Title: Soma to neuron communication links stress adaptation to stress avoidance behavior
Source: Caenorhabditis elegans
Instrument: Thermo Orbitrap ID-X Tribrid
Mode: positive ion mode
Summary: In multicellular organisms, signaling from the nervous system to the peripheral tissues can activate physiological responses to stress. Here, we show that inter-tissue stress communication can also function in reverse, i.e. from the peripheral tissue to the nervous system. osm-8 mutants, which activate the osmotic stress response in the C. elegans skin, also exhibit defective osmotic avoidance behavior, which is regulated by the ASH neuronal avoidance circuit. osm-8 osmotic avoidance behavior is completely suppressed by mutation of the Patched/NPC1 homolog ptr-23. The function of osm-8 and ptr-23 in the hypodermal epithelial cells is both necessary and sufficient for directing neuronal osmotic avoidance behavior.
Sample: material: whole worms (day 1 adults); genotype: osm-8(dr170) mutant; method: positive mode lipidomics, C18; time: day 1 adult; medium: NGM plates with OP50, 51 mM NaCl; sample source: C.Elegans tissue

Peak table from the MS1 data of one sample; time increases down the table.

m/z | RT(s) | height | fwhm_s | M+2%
403.2323 | 162 | 1.3e5 | 40 | -
532.3113 | 162 | 1.2e5 | 61 | -
708.4232 | 162 | 1.1e5 | 27 | -
449.2942 | 162 | 1.0e5 | 53 | -
445.6357 | 164 | 3.7e5 | 15 | -
506.2864 | 164 | 3.4e5 | 8 | -
570.8245 | 164 | 3.2e5 | 8 | -
592.3263 | 164 | 2.5e5 | 8 | -
564.2947 | 164 | 2.3e5 | 8 | -
1334.8926 | 164 | 2.3e5 | 15 | 43
306.2401 | 164 | 2.2e5 | 11 | -
430.3523 | 164 | 1.1e5 | 53 | -
700.4175 | 164 | 1.0e5 | 33 | -
389.2536 | 165 | 3.3e5 | 15 | -
662.4021 | 165 | 3.0e5 | 14 | -
468.3891 | 165 | 2.6e5 | 26 | -
515.3835 | 165 | 2.0e5 | 8 | -
346.2738 | 165 | 1.2e5 | 9 | -
436.2900 | 165 | 9.6e4 | 61 | -
404.2276 | 167 | 2.2e5 | 97 | -
502.3735 | 167 | 2.0e5 | 17 | -
534.3270 | 167 | 1.6e5 | 82 | -
424.2538 | 167 | 1.3e5 | 59 | -
400.2327 | 167 | 1.3e5 | 88 | -
308.2066 | 167 | 1.1e5 | 70 | -
325.2734 | 168 | 3.0e5 | 9 | -
424.3630 | 168 | 2.4e5 | 24 | -
764.4326 | 168 | 1.3e5 | 12 | -
460.2536 | 168 | 1.1e5 | 76 | -
546.3272 | 168 | 1.1e5 | 20 | -
273.1331 | 168 | 1.0e5 | 137 | -
267.1198 | 168 | 1.0e5 | 72 | -
504.3077 | 170 | 8.6e5 | 6 | -
908.6196 | 170 | 1.7e5 | 8 | -
458.3472 | 170 | 1.6e5 | 23 | -
594.3755 | 170 | 1.5e5 | 9 | -
327.2892 | 170 | 1.0e5 | 18 | -
424.3779 | 170 | 9.9e4 | 41 | -
530.3213 | 171 | 7.7e5 | 9 | -
307.2630 | 171 | 3.1e5 | 32 | -
568.3353 | 171 | 1.5e5 | 14 | -
442.3523 | 171 | 1.0e5 | 53 | -
786.5025 | 173 | 4.6e5 | 11 | 27
592.3594 | 173 | 1.5e5 | 15 | -
393.7548 | 173 | 1.2e5 | 9 | -
492.3157 | 173 | 1.0e5 | 41 | -
504.3529 | 173 | 1.0e5 | 59 | -
372.2014 | 173 | 9.6e4 | 62 | -
400.3418 | 174 | 3.6e5 | 12 | -
441.2996 | 174 | 1.4e5 | 32 | -
314.1960 | 174 | 1.2e5 | 85 | -
472.3628 | 174 | 1.0e5 | 65 | -
309.2786 | 176 | 6.6e5 | 30 | -
570.8246 | 176 | 3.4e5 | 6 | -
344.2066 | 176 | 2.4e5 | 265 | -
272.2582 | 176 | 1.5e5 | 9 | -
660.3862 | 176 | 1.3e5 | 29 | -
336.2378 | 176 | 1.2e5 | 75 | -
702.5354 | 176 | 1.1e5 | 30 | -
732.4226 | 176 | 1.1e5 | 14 | -
600.3349 | 176 | 9.6e4 | 17 | -
402.3575 | 177 | 9.5e5 | 11 | -
322.2739 | 177 | 2.6e5 | 11 | -
694.4284 | 177 | 2.0e5 | 11 | -
269.1386 | 177 | 1.6e5 | 132 | -
294.1909 | 177 | 1.6e5 | 87 | -
610.3699 | 177 | 1.4e5 | 12 | -
410.2744 | 177 | 1.2e5 | 55 | -
636.3861 | 179 | 4.6e5 | 8 | -
319.2841 | 179 | 2.4e5 | 21 | -
368.2276 | 179 | 1.4e5 | 82 | -
615.3459 | 180 | 6.2e5 | 18 | -
492.3244 | 180 | 4.2e5 | 6 | -
644.3932 | 180 | 3.8e5 | 26 | -
614.4836 | 180 | 3.0e5 | 30 | -
423.2195 | 180 | 2.6e5 | 12 | -
732.4441 | 180 | 1.6e5 | 11 | -
710.4228 | 180 | 1.4e5 | 14 | -
450.2330 | 180 | 1.1e5 | 44 | -
606.3760 | 182 | 7.1e5 | 17 | -
523.3585 | 182 | 4.7e5 | 9 | -
475.2971 | 182 | 2.3e5 | 6 | -
579.2744 | 182 | 2.2e5 | 20 | -
426.3576 | 183 | 7.7e5 | 8 | -
275.2579 | 183 | 1.9e5 | 18 | -
704.4576 | 183 | 1.7e5 | 9 | -
644.4938 | 183 | 1.1e5 | 15 | -
667.9501 | 185 | 9.4e5 | 15 | -
557.2925 | 185 | 4.3e5 | 15 | -
787.5259 | 185 | 2.6e5 | 14 | -
490.3008 | 185 | 1.7e5 | 84 | -
571.4606 | 185 | 1.3e5 | 35 | -
421.2627 | 185 | 1.3e5 | 82 | -
487.3611 | 185 | 1.0e5 | 18 | -
432.2226 | 185 | 9.6e4 | 82 | -
525.3532 | 186 | 2.7e5 | 20 | -
364.1964 | 186 | 1.7e5 | 324 | -
670.4075 | 188 | 2.1e5 | 18 | -
389.5881 | 188 | 1.7e5 | 15 | -
356.3520 | 188 | 1.1e5 | 9 | -
702.9527 | 189 | 9.0e5 | 12 | -
676.4178 | 189 | 6.8e5 | 12 | -
468.9709 | 189 | 3.2e5 | 14 | -
281.2473 | 189 | 2.3e5 | 88 | -
270.2790 | 189 | 2.3e5 | 11 | -
1404.8980 | 189 | 1.8e5 | 11 | -
316.2844 | 189 | 1.2e5 | 8 | -
321.2786 | 189 | 1.2e5 | 76 | -
383.2045 | 189 | 1.0e5 | 116 | -
298.2738 | 191 | 4.0e5 | 11 | -
755.4683 | 191 | 2.8e5 | 8 | -
402.2484 | 191 | 2.7e5 | 437 | -
359.2063 | 191 | 1.3e5 | 87 | -
788.5293 | 191 | 1.1e5 | 15 | -
438.2331 | 191 | 9.9e4 | 38 | -
556.4416 | 193 | 1.8e5 | 21 | -
393.2313 | 193 | 9.7e4 | 73 | -
339.2891 | 194 | 9.9e5 | 8 | -
502.2902 | 194 | 7.3e5 | 8 | -
1008.6997 | 194 | 4.6e5 | 8 | -
660.4228 | 194 | 2.2e5 | 15 | -
439.3822 | 194 | 1.8e5 | 12 | -
420.2226 | 194 | 1.3e5 | 131 | -
406.2070 | 194 | 1.1e5 | 76 | -
896.4631 | 196 | 9.1e5 | 6 | -
608.3921 | 196 | 4.1e5 | 9 | -
684.4229 | 196 | 3.5e5 | 20 | -
1018.5811 | 196 | 1.8e5 | 8 | -
575.3450 | 196 | 1.4e5 | 8 | -
633.3817 | 196 | 1.4e5 | 30 | -
734.4595 | 196 | 1.4e5 | 11 | -
286.1647 | 196 | 1.0e5 | 122 | -
356.2430 | 196 | 9.6e4 | 17 | -
1050.7469 | 197 | 6.5e5 | 6 | -
587.4522 | 197 | 5.7e5 | 6 | -
394.3524 | 197 | 4.7e5 | 27 | -
512.4156 | 197 | 3.0e5 | 14 | -
511.3882 | 197 | 2.2e5 | 9 | -
527.3864 | 197 | 2.2e5 | 6 | -
567.3549 | 197 | 2.1e5 | 6 | -
594.3758 | 197 | 2.0e5 | 15 | -
443.3342 | 197 | 1.8e5 | 23 | -
510.2905 | 197 | 1.4e5 | 146 | -
428.2639 | 197 | 1.2e5 | 32 | -
443.2632 | 197 | 1.1e5 | 15 | -
872.5054 | 197 | 1.1e5 | 24 | -
287.1490 | 197 | 1.0e5 | 67 | -
385.3461 | 197 | 9.8e4 | 27 | -
550.3746 | 199 | 3.7e5 | 8 | -
648.3863 | 199 | 2.2e5 | 18 | -
758.4589 | 199 | 1.7e5 | 12 | -
659.4112 | 199 | 1.5e5 | 17 | -
548.3708 | 199 | 1.2e5 | 6 | -
696.4228 | 199 | 1.0e5 | 11 | -
414.3575 | 200 | 4.3e5 | 11 | -
632.3916 | 200 | 3.7e5 | 26 | -
468.3892 | 200 | 2.7e5 | 14 | -
422.3838 | 200 | 1.4e5 | 18 | -
770.4594 | 200 | 1.4e5 | 18 | -
786.5029 | 202 | 5.1e5 | 9 | 28
624.3868 | 202 | 4.2e5 | 11 | -
708.4440 | 202 | 2.6e5 | 9 | -
416.2640 | 202 | 1.8e5 | 262 | -
418.2433 | 203 | 3.0e5 | 504 | -
508.3385 | 203 | 9.9e4 | 6 | -
502.2898 | 205 | 3.4e5 | 8 | -
424.3630 | 205 | 3.3e5 | 11 | -
350.3263 | 205 | 2.0e5 | 23 | -
588.3761 | 205 | 1.7e5 | 26 | -
642.3738 | 205 | 1.4e5 | 20 | -
347.2258 | 205 | 1.3e5 | 73 | -
458.3108 | 205 | 1.2e5 | 46 | -
378.3575 | 205 | 1.2e5 | 18 | -
486.3455 | 206 | 5.3e5 | 6 | -
702.4333 | 206 | 3.6e5 | 11 | -
509.3336 | 206 | 2.8e5 | 6 | -
374.2171 | 206 | 2.6e5 | 198 | -
388.2328 | 206 | 2.3e5 | 280 | -
289.2735 | 206 | 2.0e5 | 17 | -
688.4173 | 206 | 2.0e5 | 14 | -
714.4333 | 206 | 1.4e5 | 21 | -
918.5326 | 206 | 1.3e5 | 33 | -
546.3631 | 206 | 1.0e5 | 18 | -
658.4074 | 208 | 4.0e5 | 18 | -
333.2997 | 208 | 3.9e5 | 20 | -
393.3361 | 208 | 3.2e5 | 26 | -
746.9789 | 208 | 3.1e5 | 17 | -
678.4333 | 208 | 2.7e5 | 11 | -
310.2739 | 208 | 2.7e5 | 6 | -
367.2840 | 208 | 2.4e5 | 9 | -
363.3103 | 208 | 2.1e5 | 8 | -
380.3368 | 208 | 2.0e5 | 11 | -
881.5596 | 208 | 1.9e5 | 14 | -
475.3733 | 208 | 1.9e5 | 9 | -
934.5278 | 208 | 1.7e5 | 12 | -
374.2899 | 208 | 1.5e5 | 65 | -
490.3371 | 208 | 1.3e5 | 85 | -
563.3446 | 208 | 1.3e5 | 9 | -
416.3732 | 208 | 1.3e5 | 23 | -
313.2008 | 208 | 1.2e5 | 30 | -
434.3472 | 209 | 6.1e5 | 8 | -
506.3228 | 209 | 5.8e5 | 5 | -
425.7746 | 209 | 3.1e5 | 9 | -
265.2524 | 209 | 2.2e5 | 8 | -
739.9712 | 209 | 2.1e5 | 8 | -
460.3630 | 209 | 2.0e5 | 11 | -
410.3626 | 209 | 1.8e5 | 17 | -
323.2942 | 209 | 1.8e5 | 38 | -
616.3596 | 209 | 1.8e5 | 8 | -
710.4385 | 209 | 1.5e5 | 23 | -
472.3628 | 209 | 1.3e5 | 18 | -
636.3872 | 209 | 1.3e5 | 15 | -
434.3109 | 209 | 1.2e5 | 18 | -
336.3260 | 209 | 1.1e5 | 9 | -
746.5615 | 209 | 9.9e4 | 9 | -
716.4492 | 211 | 5.6e5 | 8 | -
655.3977 | 211 | 5.4e5 | 6 | -
548.3701 | 211 | 5.2e5 | 6 | -
337.2735 | 211 | 3.2e5 | 27 | -
319.2841 | 211 | 3.1e5 | 8 | -
269.0993 | 211 | 2.1e5 | 6 | -
702.5352 | 211 | 1.7e5 | 37 | -
488.3214 | 211 | 1.5e5 | 82 | -
364.3418 | 211 | 1.4e5 | 8 | -
1323.8036 | 211 | 1.3e5 | 9 | -
297.2786 | 211 | 1.3e5 | 78 | -
311.2580 | 211 | 1.2e5 | 20 | -
474.3420 | 211 | 1.2e5 | 93 | -
562.3580 | 211 | 1.0e5 | 18 | -
772.4753 | 211 | 9.9e4 | 6 | -
289.2564 | 211 | 9.8e4 | 9 | -
618.3782 | 212 | 7.8e5 | 9 | -
884.5278 | 212 | 2.7e5 | 40 | -
662.9072 | 212 | 2.4e5 | 12 | -
335.2943 | 212 | 1.8e5 | 21 | -
832.0537 | 212 | 1.7e5 | 21 | -
848.5071 | 212 | 1.4e5 | 21 | -
454.3887 | 212 | 1.3e5 | 43 | -
633.3965 | 212 | 1.1e5 | 27 | -
796.9868 | 214 | 5.5e5 | 14 | -
352.3208 | 214 | 5.5e5 | 11 | -
311.2943 | 214 | 4.4e5 | 71 | -
658.5095 | 214 | 2.7e5 | 17 | -
531.6603 | 214 | 2.6e5 | 12 | -
353.3048 | 214 | 2.4e5 | 23 | -
275.2578 | 214 | 2.3e5 | 9 | -
398.3626 | 214 | 1.9e5 | 32 | -
553.2554 | 214 | 1.8e5 | 8 | -
888.5227 | 214 | 1.6e5 | 38 | -
382.3313 | 214 | 1.5e5 | 15 | -
472.3992 | 214 | 1.3e5 | 46 | -
423.3464 | 214 | 1.3e5 | 15 | -
555.0384 | 214 | 1.3e5 | 6 | -
412.3420 | 214 | 1.2e5 | 27 | -
722.4599 | 214 | 1.2e5 | 6 | -
402.3210 | 214 | 1.1e5 | 21 | -
901.5255 | 214 | 1.1e5 | 27 | -
802.4855 | 214 | 1.1e5 | 12 | -
354.3368 | 214 | 1.0e5 | 8 | -
353.2684 | 214 | 1.0e5 | 24 | -
532.3111 | 214 | 1.0e5 | 18 | -
662.4032 | 215 | 9.9e5 | 12 | -
648.4235 | 215 | 8.2e5 | 12 | -
712.4138 | 215 | 5.8e5 | 14 | -
614.4834 | 215 | 3.7e5 | 27 | -
446.3473 | 215 | 2.7e5 | 12 | -
381.3360 | 215 | 2.4e5 | 37 | -
746.4596 | 215 | 2.2e5 | 8 | -
724.4368 | 215 | 1.9e5 | 6 | -
666.4342 | 215 | 1.6e5 | 12 | -
692.4478 | 215 | 1.6e5 | 8 | -
500.4307 | 215 | 1.5e5 | 50 | -
397.3309 | 215 | 1.5e5 | 71 | -
470.3836 | 215 | 1.3e5 | 33 | -
810.4914 | 215 | 1.3e5 | 12 | -
424.3782 | 215 | 1.2e5 | 26 | -
416.3367 | 215 | 1.2e5 | 91 | -
395.3152 | 215 | 1.1e5 | 18 | -
528.4618 | 215 | 1.1e5 | 47 | -
474.3784 | 215 | 1.0e5 | 11 | -
650.4022 | 217 | 6.5e5 | 8 | -
664.4185 | 217 | 4.8e5 | 8 | -
608.3918 | 217 | 3.7e5 | 12 | -
337.3097 | 217 | 2.0e5 | 18 | -
407.3516 | 217 | 1.8e5 | 15 | -
1423.8202 | 217 | 1.6e5 | 9 | -
885.5306 | 217 | 1.5e5 | 26 | -
948.5436 | 217 | 1.3e5 | 18 | -
409.3670 | 217 | 1.1e5 | 29 | -
409.3310 | 217 | 1.0e5 | 23 | -
570.4572 | 218 | 5.8e5 | 11 | -
447.3100 | 218 | 5.4e5 | 8 | -
604.3603 | 218 | 5.3e5 | 8 | -
288.2531 | 218 | 3.5e5 | 67 | -
902.5381 | 218 | 3.3e5 | 37 | -
886.5432 | 218 | 3.0e5 | 41 | -
892.5322 | 218 | 2.4e5 | 24 | -
900.5224 | 218 | 1.9e5 | 44 | -
456.4045 | 218 | 1.9e5 | 56 | -
894.5482 | 218 | 1.9e5 | 41 | -
831.5525 | 218 | 1.5e5 | 20 | -
932.5479 | 218 | 1.5e5 | 20 | -
644.4941 | 218 | 1.4e5 | 33 | -
466.4250 | 218 | 1.3e5 | 12 | -
860.5273 | 218 | 1.2e5 | 14 | -
570.4724 | 218 | 1.1e5 | 34 | -
420.2226 | 218 | 1.1e5 | 27 | -
449.3986 | 218 | 1.0e5 | 8 | -
295.2629 | 218 | 9.8e4 | 9 | -
460.2693 | 218 | 9.6e4 | 23 | -
540.0285 | 220 | 1.0e6 | 14 | -
672.4229 | 220 | 9.2e5 | 18 | -
844.5419 | 220 | 8.4e5 | 8 | -
526.4310 | 220 | 6.5e5 | 20 | 17
619.7457 | 220 | 4.5e5 | 9 | -
929.1148 | 220 | 4.0e5 | 6 | -
674.4386 | 220 | 3.0e5 | 12 | -
426.3939 | 220 | 2.3e5 | 33 | -
442.3888 | 220 | 1.9e5 | 40 | -
600.4678 | 220 | 1.4e5 | 49 | -
405.5240 | 220 | 1.3e5 | 9 | -
556.4567 | 220 | 1.2e5 | 18 | -
846.5118 | 220 | 1.1e5 | 26 | -
312.2976 | 220 | 1.0e5 | 37 | -
690.4335 | 221 | 1.0e6 | 8 | -
563.6981 | 221 | 7.0e5 | 6 | -
874.5222 | 221 | 3.3e5 | 17 | -
465.3120 | 221 | 2.6e5 | 8 | -
379.3204 | 221 | 1.8e5 | 110 | -
498.4149 | 221 | 1.6e5 | 49 | -
724.4551 | 221 | 1.6e5 | 11 | -
432.3317 | 221 | 1.4e5 | 9 | -
349.3099 | 221 | 1.1e5 | 11 | -
411.3465 | 221 | 1.1e5 | 9 | -
868.5324 | 223 | 4.0e5 | 44 | -
438.3935 | 223 | 2.7e5 | 15 | -
890.5155 | 223 | 2.3e5 | 26 | -
758.4597 | 223 | 2.2e5 | 9 | -
904.5530 | 223 | 2.1e5 | 46 | -
420.3316 | 223 | 2.1e5 | 8 | -
362.9866 | 223 | 2.0e5 | 11 | -
368.3158 | 223 | 2.0e5 | 14 | -
706.4280 | 223 | 1.9e5 | 14 | -
872.5048 | 223 | 1.5e5 | 15 | -
452.4094 | 223 | 1.5e5 | 9 | -
354.3445 | 223 | 1.5e5 | 49 | -
512.4300 | 223 | 1.5e5 | 44 | -
458.3837 | 223 | 1.4e5 | 55 | -
526.4460 | 223 | 1.3e5 | 43 | -
824.5069 | 223 | 1.2e5 | 17 | -
890.5406 | 223 | 1.1e5 | 17 | -
867.5202 | 223 | 1.0e5 | 41 | -
859.5517 | 223 | 9.7e4 | 27 | -
695.3580 | 224 | 9.5e5 | 8 | -
251.2368 | 224 | 9.5e5 | 12 | -
482.4048 | 224 | 8.2e5 | 14 | 15
351.2891 | 224 | 6.4e5 | 15 | -
517.3843 | 224 | 6.3e5 | 6 | -
710.3942 | 224 | 4.6e5 | 8 | -
396.3470 | 224 | 4.2e5 | 15 | -
315.2316 | 224 | 3.2e5 | 6 | -
502.3734 | 224 | 2.7e5 | 11 | -
546.4363 | 224 | 2.3e5 | 8 | -
772.4752 | 224 | 2.1e5 | 9 | -
774.4673 | 224 | 1.6e5 | 12 | -
854.5174 | 224 | 1.5e5 | 18 | -
784.4754 | 224 | 1.5e5 | 17 | -
696.3785 | 224 | 1.5e5 | 8 | -
842.5172 | 224 | 1.5e5 | 40 | -
914.5379 | 224 | 1.2e5 | 14 | -
622.4082 | 226 | 5.5e5 | 8 | -
850.5221 | 226 | 3.4e5 | 20 | -
881.5589 | 226 | 2.5e5 | 12 | -
428.3367 | 226 | 2.3e5 | 15 | -
812.5070 | 226 | 2.3e5 | 38 | -
828.5017 | 226 | 1.6e5 | 26 | -
588.3765 | 226 | 1.6e5 | 9 | -
872.5284 | 226 | 1.5e5 | 40 | -
482.4198 | 226 | 1.4e5 | 56 | -
421.3673 | 226 | 1.3e5 | 46 | -
756.4801 | 226 | 1.2e5 | 17 | -
554.4774 | 226 | 1.2e5 | 56 | -
540.4617 | 226 | 1.2e5 | 47 | -
454.4252 | 226 | 1.2e5 | 47 | -
470.4201 | 226 | 1.0e5 | 30 | -
558.3525 | 228 | 9.1e5 | 6 | -
315.2527 | 228 | 8.7e5 | 6 | -
283.2629 | 228 | 7.7e5 | 8 | -
438.3787 | 228 | 7.2e5 | 11 | -
492.3680 | 228 | 5.1e5 | 6 | -
638.4024 | 228 | 4.5e5 | 6 | -
698.4383 | 228 | 4.2e5 | 14 | -
321.2423 | 228 | 3.9e5 | 8 | -
722.4598 | 228 | 3.5e5 | 6 | -
365.2661 | 228 | 3.2e5 | 8 | -
265.2524 | 228 | 2.9e5 | 6 | -
736.4754 | 228 | 2.9e5 | 8 | -
469.2922 | 228 | 2.8e5 | 8 | -
916.5543 | 228 | 2.2e5 | 41 | -
293.2837 | 228 | 2.2e5 | 6 | -
